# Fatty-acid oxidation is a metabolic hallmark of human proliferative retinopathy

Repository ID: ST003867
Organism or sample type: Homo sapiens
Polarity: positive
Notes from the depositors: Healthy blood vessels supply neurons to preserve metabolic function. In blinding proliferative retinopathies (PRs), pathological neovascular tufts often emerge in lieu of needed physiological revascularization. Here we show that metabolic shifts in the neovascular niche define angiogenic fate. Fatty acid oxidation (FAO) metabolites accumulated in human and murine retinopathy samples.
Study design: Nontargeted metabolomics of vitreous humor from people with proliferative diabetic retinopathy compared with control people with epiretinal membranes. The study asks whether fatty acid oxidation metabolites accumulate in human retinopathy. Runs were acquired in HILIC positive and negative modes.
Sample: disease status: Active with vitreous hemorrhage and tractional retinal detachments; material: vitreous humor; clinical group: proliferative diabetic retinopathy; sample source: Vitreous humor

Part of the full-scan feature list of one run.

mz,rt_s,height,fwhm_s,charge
95.049,21,1.5e6,2,-
214.102,21,2.0e5,3,-
144.138,22,8.2e5,3,-
116.107,22,5.0e5,3,-
231.116,22,1.3e5,10,-
118.065,22,1.1e6,34,-
135.101,23,1.8e6,3,-
144.982,23,3.0e5,37,-
146.980,23,1.4e5,30,-
130.086,24,2.2e5,29,-
173.081,24,1.5e5,6,-
142.123,24,1.3e5,71,-
89.060,25,6.0e5,24,-
234.133,25,1.3e5,73,-
163.133,25,1.1e6,44,-
182.985,26,2.7e5,9,-
167.013,26,1.6e5,8,-
141.958,26,1.2e5,10,-
125.986,28,2.2e5,8,-
89.071,29,1.8e5,72,-
88.112,29,1.3e5,56,-
114.091,31,1.8e6,3,-
114.091,33,1.6e6,5,-
114.091,38,1.6e6,3,-
124.087,39,1.4e6,15,-
82.052,39,2.1e5,4,-
123.079,39,1.7e5,6,-
74.096,40,1.8e6,9,-
85.076,41,3.0e5,3,-
114.091,42,1.5e6,5,-
124.087,43,1.6e6,5,-
114.091,43,1.5e6,5,-
140.107,45,1.2e6,27,-
124.087,48,1.5e6,2,-
114.091,50,1.6e6,6,-
140.107,51,1.3e6,18,-
123.079,51,3.9e5,5,-
85.076,51,3.4e5,4,-
82.052,51,3.3e5,5,-
110.071,51,1.4e5,4,-
74.096,52,1.2e6,10,-
223.988,54,9.8e5,25,-
158.154,54,5.1e5,36,1
200.972,54,1.5e5,31,-
250.178,54,1.6e5,31,-
123.092,56,7.0e5,44,-
85.076,56,3.8e5,4,-
82.052,56,3.6e5,5,-
223.988,57,9.6e5,10,-
114.091,57,1.3e6,6,-
114.091,61,1.4e6,6,-
158.154,61,5.2e5,35,-
232.985,62,3.7e5,5,1
386.061,62,2.4e5,5,1
85.076,62,4.6e5,2,-
270.004,63,7.2e5,5,1
124.039,63,5.3e5,7,1
291.986,63,2.9e5,6,-
190.047,63,2.2e5,6,1
265.049,63,3.7e5,6,1
293.080,63,3.0e5,5,1
134.060,64,4.8e5,4,1
338.138,64,1.7e5,4,1
133.052,64,2.5e5,6,1
226.180,64,2.0e5,36,-
190.017,64,1.9e5,4,-
124.087,65,1.8e6,20,-
83.060,65,1.4e6,43,-
198.058,65,6.2e5,5,1
215.978,65,4.1e5,4,-
123.079,65,3.6e5,5,-
82.052,65,3.3e5,2,-
265.097,65,1.1e5,4,1
217.107,65,1.4e6,2,-
278.015,65,1.4e5,5,-
110.060,66,5.8e5,4,1
232.020,66,1.2e5,7,-
217.107,67,1.3e6,8,-
277.085,67,3.1e5,10,1
370.066,67,1.1e5,6,1
249.054,67,9.5e5,7,-
273.054,67,3.9e5,6,1
233.027,67,1.7e5,6,-
322.143,67,1.6e5,10,1
174.052,67,1.4e5,8,-
83.060,68,1.4e6,3,-
254.009,68,5.8e5,11,1
250.988,68,1.8e5,14,-
265.003,68,1.3e5,14,-
182.081,69,1.0e6,2,1
181.073,69,5.8e5,2,-
232.033,69,2.3e5,7,-
151.063,69,1.9e5,8,-
110.060,69,4.8e5,5,-
421.081,70,4.4e5,5,1
262.038,70,1.3e6,7,1
182.081,70,1.2e6,4,1
140.107,71,1.3e6,13,-
123.079,71,5.3e5,5,-
110.071,71,2.1e5,5,-
